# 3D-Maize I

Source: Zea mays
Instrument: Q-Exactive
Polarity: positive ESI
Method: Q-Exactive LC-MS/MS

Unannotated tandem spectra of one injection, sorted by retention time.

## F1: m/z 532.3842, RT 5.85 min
|| Ion m/z || height ||
|| 139.0755 || 9 ||
|| 149.0618 || 10 ||
|| 167.0702 || 14 ||
|| 177.0573 || 7 ||
|| 177.0885 || 11 ||
|| 185.0839 || 12 ||
|| 195.0656 || 16 ||
|| 213.0756 || 100 ||
|| 214.0788 || 13 ||
|| 269.1380 || 29 ||

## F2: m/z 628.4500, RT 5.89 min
|| Ion m/z || height ||
|| 91.0579 || 100 ||
|| 223.0633 || 56 ||
|| 266.1386 || 95 ||
|| 284.1488 || 78 ||
|| 285.0096 || 74 ||
|| 299.0619 || 51 ||
|| 308.1492 || 98 ||
|| 355.0700 || 98 ||
|| 396.2744 || 56 ||
|| 568.4184 || 69 ||

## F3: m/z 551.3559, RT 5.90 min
|| Ion m/z || height ||
|| 85.0765 || 8 ||
|| 95.0870 || 6 ||
|| 121.0663 || 5 ||
|| 139.0755 || 16 ||
|| 167.0727 || 11 ||
|| 185.0809 || 37 ||
|| 379.2173 || 5 ||
|| 439.2388 || 5 ||
|| 491.3343 || 9 ||
|| 551.3547 || 100 ||

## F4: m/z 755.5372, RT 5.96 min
|| Ion m/z || height ||
|| 85.0767 || 100 ||
|| 131.0832 || 7 ||
|| 177.1157 || 5 ||
|| 270.1517 || 7 ||
|| 288.1620 || 9 ||
|| 316.1595 || 7 ||
|| 361.0449 || 5 ||
|| 362.1666 || 21 ||
|| 380.1761 || 18 ||
|| 755.5380 || 5 ||

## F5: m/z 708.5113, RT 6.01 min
|| Ion m/z || height ||
|| 383.1395 || 33 ||
|| 439.2033 || 64 ||
|| 495.2664 || 100 ||
|| 496.2700 || 47 ||
|| 551.3260 || 46 ||
|| 552.3438 || 23 ||
|| 607.3900 || 51 ||
|| 608.4058 || 25 ||
|| 663.4517 || 58 ||
|| 664.4692 || 23 ||

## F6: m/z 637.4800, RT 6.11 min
|| Ion m/z || height ||
|| 177.0547 || 100 ||
|| 178.0609 || 31 ||
|| 223.1443 || 80 ||
|| 251.1390 || 35 ||
|| 269.1493 || 68 ||
|| 311.1658 || 30 ||
|| 353.2067 || 25 ||
|| 381.2747 || 41 ||
|| 423.2850 || 45 ||
|| 577.4557 || 33 ||

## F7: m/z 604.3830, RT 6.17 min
|| Ion m/z || height ||
|| 87.0446 || 43 ||
|| 121.0666 || 18 ||
|| 163.0780 || 12 ||
|| 177.1274 || 100 ||
|| 178.1332 || 13 ||
|| 207.1015 || 63 ||
|| 258.1526 || 15 ||
|| 263.1642 || 70 ||
|| 264.1676 || 21 ||
|| 276.1638 || 14 ||

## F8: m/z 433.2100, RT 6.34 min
|| Ion m/z || height ||
|| 83.0504 || 5 ||
|| 111.0443 || 12 ||
|| 129.0562 || 5 ||
|| 149.0249 || 4 ||
|| 155.0702 || 100 ||
|| 156.0737 || 8 ||
|| 173.0809 || 23 ||
|| 217.1070 || 18 ||
|| 389.1814 || 8 ||
|| 433.2070 || 34 ||

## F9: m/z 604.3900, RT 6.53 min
|| Ion m/z || height ||
|| 87.0454 || 49 ||
|| 121.0662 || 14 ||
|| 163.0764 || 7 ||
|| 177.1275 || 100 ||
|| 178.1323 || 7 ||
|| 207.1012 || 62 ||
|| 208.1076 || 7 ||
|| 219.1407 || 7 ||
|| 263.1639 || 72 ||
|| 264.1719 || 17 ||

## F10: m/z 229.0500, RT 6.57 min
|| Ion m/z || height ||
|| 130.9666 || 31 ||
|| 146.9978 || 39 ||
|| 147.0681 || 19 ||
|| 148.9963 || 18 ||
|| 162.9953 || 22 ||
|| 164.9938 || 16 ||
|| 165.0083 || 100 ||
|| 167.0067 || 51 ||
|| 187.1003 || 15 ||
|| 188.1069 || 27 ||

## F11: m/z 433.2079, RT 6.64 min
|| Ion m/z || height ||
|| 87.0455 || 9 ||
|| 111.0444 || 16 ||
|| 129.0564 || 7 ||
|| 155.0703 || 100 ||
|| 156.0761 || 10 ||
|| 173.0833 || 24 ||
|| 217.1069 || 15 ||
|| 229.0052 || 6 ||
|| 389.1877 || 7 ||
|| 433.2066 || 38 ||

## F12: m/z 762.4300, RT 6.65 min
|| Ion m/z || height ||
|| 91.0588 || 10 ||
|| 147.1222 || 8 ||
|| 213.0063 || 17 ||
|| 214.9891 || 16 ||
|| 229.0012 || 50 ||
|| 247.0115 || 19 ||
|| 267.0902 || 13 ||
|| 281.1062 || 12 ||
|| 433.2984 || 100 ||
|| 434.3000 || 39 ||

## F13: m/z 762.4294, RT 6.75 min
|| Ion m/z || height ||
|| 213.0068 || 15 ||
|| 214.9893 || 16 ||
|| 229.0012 || 42 ||
|| 232.9967 || 9 ||
|| 247.0115 || 17 ||
|| 267.0892 || 12 ||
|| 281.1049 || 13 ||
|| 297.0999 || 10 ||
|| 433.2984 || 100 ||
|| 434.2997 || 33 ||

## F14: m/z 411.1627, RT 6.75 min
|| Ion m/z || height ||
|| 83.0869 || 3 ||
|| 87.0452 || 3 ||
|| 90.9781 || 2 ||
|| 185.1561 || 2 ||
|| 188.0936 || 3 ||
|| 343.2281 || 11 ||
|| 359.9224 || 2 ||
|| 377.3441 || 3 ||
|| 395.3951 || 8 ||
|| 411.1622 || 100 ||

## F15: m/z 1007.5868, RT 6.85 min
|| Ion m/z || height ||
|| 405.1411 || 3 ||
|| 497.3147 || 2 ||
|| 521.3154 || 6 ||
|| 659.3571 || 12 ||
|| 660.3683 || 3 ||
|| 683.3596 || 20 ||
|| 684.3770 || 7 ||
|| 939.6015 || 100 ||
|| 940.6031 || 62 ||
|| 941.6086 || 16 ||

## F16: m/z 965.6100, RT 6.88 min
|| Ion m/z || height ||
|| 97.0296 || 7 ||
|| 347.0974 || 6 ||
|| 405.1419 || 6 ||
|| 521.3121 || 9 ||
|| 683.3790 || 25 ||
|| 684.3782 || 9 ||
|| 685.3907 || 20 ||
|| 790.1121 || 5 ||
|| 856.1200 || 5 ||
|| 965.6143 || 100 ||

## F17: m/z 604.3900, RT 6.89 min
|| Ion m/z || height ||
|| 87.0446 || 40 ||
|| 121.0665 || 16 ||
|| 163.0768 || 8 ||
|| 177.1274 || 100 ||
|| 178.1330 || 17 ||
|| 207.1048 || 54 ||
|| 208.1073 || 6 ||
|| 263.1638 || 52 ||
|| 264.1705 || 8 ||
|| 400.1736 || 5 ||

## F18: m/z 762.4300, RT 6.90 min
|| Ion m/z || height ||
|| 197.0117 || 9 ||
|| 213.0066 || 16 ||
|| 214.9856 || 18 ||
|| 229.0014 || 53 ||
|| 233.0000 || 10 ||
|| 247.0119 || 20 ||
|| 267.0899 || 12 ||
|| 281.1052 || 12 ||
|| 433.2982 || 100 ||
|| 434.3001 || 37 ||

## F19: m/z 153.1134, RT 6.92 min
|| Ion m/z || height ||
|| 85.0766 || 12 ||
|| 95.0608 || 21 ||
|| 97.0775 || 9 ||
|| 109.0763 || 16 ||
|| 110.0717 || 24 ||
|| 111.0802 || 22 ||
|| 111.0919 || 44 ||
|| 112.0873 || 100 ||
|| 136.0869 || 32 ||
|| 153.1155 || 53 ||

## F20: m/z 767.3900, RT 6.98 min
|| Ion m/z || height ||
|| 91.0585 || 5 ||
|| 95.8859 || 4 ||
|| 160.0536 || 6 ||
|| 227.2242 || 5 ||
|| 260.2159 || 9 ||
|| 260.2415 || 41 ||
|| 435.3110 || 9 ||
|| 767.3846 || 100 ||

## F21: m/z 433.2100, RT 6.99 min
|| Ion m/z || height ||
|| 111.0445 || 15 ||
|| 155.0702 || 100 ||
|| 162.9976 || 16 ||
|| 173.0808 || 23 ||
|| 213.0073 || 16 ||
|| 214.9893 || 15 ||
|| 217.1070 || 27 ||
|| 229.0013 || 45 ||
|| 247.0123 || 20 ||
|| 433.2069 || 49 ||

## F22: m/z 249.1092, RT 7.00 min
|| Ion m/z || height ||
|| 87.0454 || 88 ||
|| 90.9776 || 35 ||
|| 95.0235 || 18 ||
|| 110.0722 || 30 ||
|| 111.0456 || 17 ||
|| 121.9671 || 28 ||
|| 137.0835 || 40 ||
|| 161.0844 || 92 ||
|| 179.0951 || 73 ||
|| 249.1126 || 100 ||

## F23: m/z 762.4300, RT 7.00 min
|| Ion m/z || height ||
|| 213.0064 || 15 ||
|| 214.9856 || 18 ||
|| 229.0014 || 48 ||
|| 232.9965 || 11 ||
|| 247.0119 || 19 ||
|| 267.0897 || 10 ||
|| 281.1053 || 12 ||
|| 283.0895 || 9 ||
|| 433.2982 || 100 ||
|| 434.3002 || 39 ||

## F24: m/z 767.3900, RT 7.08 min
|| Ion m/z || height ||
|| 80.9827 || 4 ||
|| 162.0321 || 4 ||
|| 229.0030 || 4 ||
|| 299.8304 || 4 ||
|| 435.3048 || 8 ||
|| 767.3871 || 100 ||

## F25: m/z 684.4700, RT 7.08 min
|| Ion m/z || height ||
|| 213.0099 || 13 ||
|| 214.9889 || 15 ||
|| 229.0012 || 52 ||
|| 233.0004 || 12 ||
|| 247.0123 || 19 ||
|| 281.1058 || 19 ||
|| 283.0892 || 15 ||
|| 299.0835 || 12 ||
|| 433.2977 || 100 ||
|| 434.2999 || 39 ||

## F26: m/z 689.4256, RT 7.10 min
|| Ion m/z || height ||
|| 212.7907 || 3 ||
|| 408.4433 || 3 ||
|| 416.7787 || 3 ||
|| 689.4282 || 100 ||

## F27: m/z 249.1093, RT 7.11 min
|| Ion m/z || height ||
|| 87.0453 || 100 ||
|| 90.9778 || 20 ||
|| 109.9799 || 18 ||
|| 111.0454 || 24 ||
|| 137.0831 || 33 ||
|| 161.0840 || 86 ||
|| 179.0943 || 43 ||
|| 226.9388 || 20 ||
|| 249.1114 || 76 ||

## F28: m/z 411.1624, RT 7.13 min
|| Ion m/z || height ||
|| 87.0450 || 2 ||
|| 90.9777 || 4 ||
|| 109.1023 || 2 ||
|| 148.9836 || 3 ||
|| 188.0937 || 3 ||
|| 293.1676 || 2 ||
|| 343.2223 || 12 ||
|| 345.1691 || 3 ||
|| 395.3942 || 2 ||
|| 411.1622 || 100 ||

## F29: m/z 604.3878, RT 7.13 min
|| Ion m/z || height ||
|| 83.0868 || 5 ||
|| 87.0455 || 43 ||
|| 90.9776 || 5 ||
|| 121.0664 || 21 ||
|| 163.0774 || 17 ||
|| 177.1298 || 100 ||
|| 178.1325 || 9 ||
|| 207.1048 || 73 ||
|| 263.1639 || 72 ||
|| 264.1725 || 10 ||

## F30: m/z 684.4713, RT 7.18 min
|| Ion m/z || height ||
|| 197.0149 || 9 ||
|| 213.0099 || 13 ||
|| 214.9855 || 16 ||
|| 229.0014 || 51 ||
|| 247.0162 || 20 ||
|| 267.0943 || 11 ||
|| 281.1056 || 15 ||
|| 283.0838 || 10 ||
|| 433.2982 || 100 ||
|| 434.3003 || 36 ||

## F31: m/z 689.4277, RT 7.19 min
|| Ion m/z || height ||
|| 80.9552 || 2 ||
|| 90.9777 || 3 ||
|| 227.1119 || 2 ||
|| 358.0237 || 2 ||
|| 550.7057 || 3 ||
|| 619.9721 || 3 ||
|| 621.5215 || 3 ||
|| 673.8426 || 3 ||
|| 689.4279 || 100 ||

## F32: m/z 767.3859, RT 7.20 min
|| Ion m/z || height ||
|| 83.9484 || 3 ||
|| 90.9195 || 3 ||
|| 111.0123 || 3 ||
|| 226.9536 || 5 ||
|| 382.8877 || 4 ||
|| 435.2999 || 6 ||
|| 437.3071 || 4 ||
|| 547.7399 || 3 ||
|| 767.3856 || 100 ||

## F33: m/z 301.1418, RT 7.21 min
|| Ion m/z || height ||
|| 90.9778 || 22 ||
|| 95.0871 || 8 ||
|| 109.1026 || 7 ||
|| 113.0613 || 100 ||
|| 148.9834 || 13 ||
|| 163.0004 || 9 ||
|| 228.7890 || 6 ||
|| 239.2042 || 8 ||
|| 272.2296 || 9 ||
|| 285.2243 || 9 ||

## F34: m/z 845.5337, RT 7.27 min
|| Ion m/z || height ||
|| 185.0448 || 3 ||
|| 299.0751 || 3 ||
|| 387.4388 || 4 ||
|| 497.3174 || 11 ||
|| 521.3100 || 26 ||
|| 522.3180 || 5 ||
|| 566.4392 || 3 ||
|| 777.5480 || 100 ||
|| 778.5534 || 59 ||
|| 779.5651 || 5 ||

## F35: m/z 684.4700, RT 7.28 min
|| Ion m/z || height ||
|| 197.0116 || 9 ||
|| 213.0064 || 15 ||
|| 214.9859 || 16 ||
|| 229.0012 || 45 ||
|| 247.0120 || 18 ||
|| 267.0898 || 13 ||
|| 281.1049 || 14 ||
|| 433.2983 || 100 ||
|| 434.3003 || 34 ||
|| 435.2958 || 9 ||

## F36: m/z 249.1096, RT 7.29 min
|| Ion m/z || height ||
|| 87.0452 || 26 ||
|| 90.9780 || 17 ||
|| 132.0549 || 17 ||
|| 137.0735 || 17 ||
|| 137.0838 || 77 ||
|| 161.0844 || 100 ||
|| 179.0949 || 38 ||
|| 221.1234 || 19 ||
|| 249.1123 || 83 ||

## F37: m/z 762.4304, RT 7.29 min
|| Ion m/z || height ||
|| 91.0579 || 12 ||
|| 213.0064 || 15 ||
|| 214.9857 || 19 ||
|| 229.0014 || 59 ||
|| 232.9964 || 12 ||
|| 247.0117 || 24 ||
|| 267.0899 || 14 ||
|| 281.1104 || 15 ||
|| 433.2981 || 100 ||
|| 434.2996 || 38 ||

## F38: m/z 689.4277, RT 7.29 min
|| Ion m/z || height ||
|| 153.0393 || 1 ||
|| 367.4053 || 1 ||
|| 376.1280 || 2 ||
|| 689.4271 || 100 ||

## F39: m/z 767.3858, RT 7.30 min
|| Ion m/z || height ||
|| 85.8704 || 4 ||
|| 302.0876 || 4 ||
|| 474.0573 || 6 ||
|| 767.3873 || 100 ||

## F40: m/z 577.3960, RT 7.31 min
|| Ion m/z || height ||
|| 240.9832 || 76 ||
|| 254.9628 || 100 ||
|| 254.9989 || 62 ||
|| 256.9824 || 33 ||
|| 268.9793 || 46 ||
|| 272.9781 || 43 ||
|| 274.9935 || 33 ||
|| 325.0772 || 66 ||
|| 339.0990 || 27 ||
|| 409.1703 || 44 ||

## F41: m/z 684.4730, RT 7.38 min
|| Ion m/z || height ||
|| 197.0121 || 10 ||
|| 213.0066 || 17 ||
|| 214.9858 || 19 ||
|| 229.0013 || 60 ||
|| 233.0001 || 12 ||
|| 247.0120 || 22 ||
|| 267.0895 || 14 ||
|| 281.1062 || 14 ||
|| 433.2980 || 100 ||
|| 434.3001 || 43 ||

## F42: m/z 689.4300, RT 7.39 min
|| Ion m/z || height ||
|| 90.9780 || 1 ||
|| 322.7100 || 1 ||
|| 337.3434 || 1 ||
|| 414.8109 || 1 ||
|| 689.4269 || 100 ||

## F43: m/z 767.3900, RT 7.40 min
|| Ion m/z || height ||
|| 92.8660 || 5 ||
|| 134.8808 || 5 ||
|| 207.8289 || 6 ||
|| 226.9538 || 6 ||
|| 304.7054 || 6 ||
|| 606.7921 || 6 ||
|| 767.3854 || 100 ||

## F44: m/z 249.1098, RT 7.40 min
|| Ion m/z || height ||
|| 79.9253 || 11 ||
|| 81.0713 || 19 ||
|| 87.0454 || 49 ||
|| 90.9777 || 22 ||
|| 137.0834 || 14 ||
|| 146.9779 || 13 ||
|| 161.0832 || 18 ||
|| 165.1400 || 15 ||
|| 179.0948 || 16 ||
|| 249.1124 || 100 ||

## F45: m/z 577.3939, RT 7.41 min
|| Ion m/z || height ||
|| 240.9833 || 87 ||
|| 254.9626 || 100 ||
|| 254.9994 || 81 ||
|| 268.9777 || 56 ||
|| 272.9777 || 32 ||
|| 274.9934 || 40 ||
|| 325.0773 || 70 ||
|| 339.0987 || 29 ||
|| 409.1789 || 38 ||
|| 493.2712 || 29 ||

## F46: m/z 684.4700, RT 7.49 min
|| Ion m/z || height ||
|| 213.0064 || 13 ||
|| 214.9892 || 15 ||
|| 229.0013 || 52 ||
|| 232.9960 || 10 ||
|| 247.0121 || 22 ||
|| 267.0899 || 12 ||
|| 281.1053 || 13 ||
|| 297.1004 || 9 ||
|| 433.2982 || 100 ||
|| 434.3008 || 41 ||

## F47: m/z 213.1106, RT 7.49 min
|| Ion m/z || height ||
|| 132.0572 || 22 ||
|| 145.0445 || 18 ||
|| 172.0780 || 29 ||
|| 173.0819 || 45 ||
|| 174.0899 || 25 ||
|| 190.0064 || 39 ||
|| 192.0037 || 28 ||
|| 192.0220 || 100 ||
|| 195.1341 || 14 ||
|| 213.1107 || 46 ||

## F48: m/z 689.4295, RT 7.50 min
|| Ion m/z || height ||
|| 75.0726 || 2 ||
|| 90.9778 || 2 ||
|| 101.9334 || 2 ||
|| 167.9352 || 2 ||
|| 273.7072 || 2 ||
|| 409.0446 || 2 ||
|| 516.5919 || 2 ||
|| 689.4263 || 100 ||

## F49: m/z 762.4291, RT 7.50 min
|| Ion m/z || height ||
|| 91.0579 || 22 ||
|| 147.1200 || 17 ||
|| 213.0072 || 14 ||
|| 214.9857 || 17 ||
|| 229.0015 || 42 ||
|| 247.0121 || 16 ||
|| 267.0939 || 12 ||
|| 281.1060 || 15 ||
|| 433.2984 || 100 ||
|| 434.2998 || 33 ||

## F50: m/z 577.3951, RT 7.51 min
|| Ion m/z || height ||
|| 240.9839 || 72 ||
|| 254.9627 || 100 ||
|| 254.9989 || 61 ||
|| 256.9826 || 39 ||
|| 268.9781 || 46 ||
|| 274.9892 || 44 ||
|| 325.0775 || 73 ||
|| 326.0833 || 28 ||
|| 339.0993 || 30 ||
|| 409.1700 || 61 ||

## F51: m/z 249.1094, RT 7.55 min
|| Ion m/z || height ||
|| 87.0453 || 48 ||
|| 109.0775 || 16 ||
|| 110.0725 || 23 ||
|| 137.0843 || 68 ||
|| 161.0843 || 100 ||
|| 162.0880 || 14 ||
|| 179.0957 || 51 ||
|| 220.1226 || 21 ||
|| 221.9974 || 15 ||
|| 249.1130 || 67 ||

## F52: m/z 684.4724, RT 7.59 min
|| Ion m/z || height ||
|| 213.0069 || 18 ||
|| 214.9895 || 13 ||
|| 229.0013 || 50 ||
|| 232.9963 || 13 ||
|| 247.0119 || 19 ||
|| 267.0895 || 13 ||
|| 281.1103 || 18 ||
|| 433.2982 || 100 ||
|| 434.3003 || 39 ||
|| 435.2975 || 11 ||

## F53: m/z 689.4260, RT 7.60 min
|| Ion m/z || height ||
|| 85.9755 || 2 ||
|| 87.0455 || 2 ||
|| 90.9776 || 2 ||
|| 117.8544 || 1 ||
|| 467.9725 || 2 ||
|| 689.4263 || 100 ||

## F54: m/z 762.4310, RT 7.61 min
|| Ion m/z || height ||
|| 91.0580 || 81 ||
|| 105.0745 || 22 ||
|| 147.1198 || 42 ||
|| 161.1382 || 26 ||
|| 214.9898 || 21 ||
|| 229.0014 || 66 ||
|| 247.0136 || 17 ||
|| 433.2990 || 100 ||
|| 434.3086 || 30 ||
|| 495.2294 || 34 ||

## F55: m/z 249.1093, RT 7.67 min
|| Ion m/z || height ||
|| 87.0454 || 58 ||
|| 90.9779 || 18 ||
|| 95.0865 || 13 ||
|| 137.0834 || 22 ||
|| 161.0843 || 84 ||
|| 162.0867 || 22 ||
|| 172.9861 || 13 ||
|| 179.0946 || 47 ||
|| 217.1108 || 17 ||
|| 249.1126 || 100 ||

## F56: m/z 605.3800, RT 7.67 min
|| Ion m/z || height ||
|| 87.0453 || 30 ||
|| 121.0661 || 14 ||
|| 158.9648 || 8 ||
|| 177.1274 || 65 ||
|| 178.1324 || 12 ||
|| 207.1048 || 32 ||
|| 263.1683 || 37 ||
|| 264.1705 || 9 ||
|| 537.3936 || 100 ||
|| 538.3965 || 43 ||

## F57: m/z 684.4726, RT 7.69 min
|| Ion m/z || height ||
|| 197.0149 || 10 ||
|| 213.0079 || 11 ||
|| 214.9859 || 15 ||
|| 229.0014 || 47 ||
|| 230.0052 || 8 ||
|| 247.0112 || 14 ||
|| 267.0899 || 14 ||
|| 281.1106 || 14 ||
|| 433.2981 || 100 ||
|| 434.2999 || 35 ||

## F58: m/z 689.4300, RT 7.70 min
|| Ion m/z || height ||
|| 90.9780 || 3 ||
|| 213.1943 || 3 ||
|| 223.9494 || 2 ||
|| 537.4089 || 3 ||
|| 615.7858 || 3 ||
|| 689.4290 || 100 ||

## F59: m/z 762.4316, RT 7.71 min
|| Ion m/z || height ||
|| 91.0578 || 100 ||
|| 93.0377 || 11 ||
|| 105.0740 || 14 ||
|| 147.1218 || 54 ||
|| 161.1376 || 34 ||
|| 229.0048 || 26 ||
|| 433.3059 || 40 ||
|| 434.3053 || 11 ||
|| 495.2312 || 22 ||
|| 537.4061 || 11 ||

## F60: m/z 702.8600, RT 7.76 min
|| Ion m/z || height ||
|| 80.9486 || 2 ||
|| 90.9771 || 43 ||
|| 158.9641 || 51 ||
|| 216.9226 || 2 ||
|| 226.9514 || 100 ||
|| 227.9546 || 4 ||
|| 294.9385 || 6 ||
|| 362.9262 || 20 ||
|| 363.9301 || 2 ||
|| 430.9135 || 6 ||

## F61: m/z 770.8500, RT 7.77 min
|| Ion m/z || height ||
|| 80.9491 || 5 ||
|| 90.9772 || 42 ||
|| 158.9641 || 48 ||
|| 216.9226 || 8 ||
|| 226.9302 || 6 ||
|| 226.9514 || 100 ||
|| 227.9591 || 4 ||
|| 262.2533 || 9 ||
|| 362.9261 || 19 ||
|| 430.9141 || 11 ||

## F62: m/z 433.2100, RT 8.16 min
|| Ion m/z || height ||
|| 83.0505 || 7 ||
|| 111.0443 || 17 ||
|| 127.0770 || 3 ||
|| 129.0562 || 5 ||
|| 155.0702 || 100 ||
|| 156.0737 || 10 ||
|| 173.0810 || 21 ||
|| 217.1070 || 15 ||
|| 389.1800 || 8 ||
|| 433.2071 || 32 ||

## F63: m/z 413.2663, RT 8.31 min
|| Ion m/z || height ||
|| 84.7907 || 4 ||
|| 94.6521 || 4 ||
|| 97.0309 || 5 ||
|| 170.2413 || 5 ||
|| 171.3293 || 6 ||
|| 193.3594 || 5 ||
|| 202.5482 || 5 ||
|| 301.1463 || 20 ||
|| 413.2651 || 100 ||

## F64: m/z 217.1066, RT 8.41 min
|| Ion m/z || height ||
|| 87.0455 || 14 ||
|| 101.0612 || 12 ||
|| 111.0443 || 42 ||
|| 129.0548 || 20 ||
|| 155.0702 || 79 ||
|| 158.0836 || 18 ||
|| 173.0808 || 56 ||
|| 194.9435 || 81 ||
|| 195.9462 || 11 ||
|| 217.1059 || 100 ||

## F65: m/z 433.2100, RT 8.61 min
|| Ion m/z || height ||
|| 83.0506 || 9 ||
|| 111.0457 || 17 ||
|| 127.0771 || 5 ||
|| 129.0564 || 5 ||
|| 155.0703 || 100 ||
|| 156.0740 || 8 ||
|| 173.0811 || 21 ||
|| 217.1071 || 17 ||
|| 389.1799 || 8 ||
|| 433.2072 || 37 ||

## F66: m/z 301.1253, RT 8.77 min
|| Ion m/z || height ||
|| 163.0364 || 4 ||
|| 217.9313 || 5 ||
|| 251.8893 || 22 ||
|| 254.8520 || 8 ||
|| 256.8549 || 5 ||
|| 301.1255 || 100 ||

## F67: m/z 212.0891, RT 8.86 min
|| Ion m/z || height ||
|| 88.0771 || 40 ||
|| 113.9651 || 28 ||
|| 130.0863 || 100 ||
|| 131.9757 || 7 ||
|| 144.0657 || 57 ||
|| 148.9783 || 8 ||
|| 149.9424 || 8 ||
|| 152.0702 || 15 ||
|| 193.9318 || 13 ||
|| 212.0926 || 68 ||

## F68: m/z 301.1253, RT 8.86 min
|| Ion m/z || height ||
|| 116.9282 || 4 ||
|| 116.9819 || 3 ||
|| 138.8671 || 4 ||
|| 169.1749 || 4 ||
|| 251.8877 || 11 ||
|| 256.8549 || 7 ||
|| 273.3423 || 4 ||
|| 301.1251 || 100 ||

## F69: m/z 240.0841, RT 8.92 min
|| Ion m/z || height ||
|| 87.0446 || 65 ||
|| 89.0610 || 20 ||
|| 95.0871 || 21 ||
|| 133.0871 || 9 ||
|| 158.0836 || 28 ||
|| 159.9704 || 9 ||
|| 172.0970 || 100 ||
|| 194.9438 || 75 ||
|| 217.9598 || 43 ||
|| 240.0875 || 9 ||

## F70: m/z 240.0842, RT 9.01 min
|| Ion m/z || height ||
|| 81.0712 || 14 ||
|| 87.0455 || 75 ||
|| 89.0612 || 18 ||
|| 95.0867 || 15 ||
|| 158.0834 || 22 ||
|| 172.0969 || 100 ||
|| 173.1023 || 8 ||
|| 194.9435 || 55 ||
|| 195.1255 || 15 ||
|| 217.9632 || 36 ||
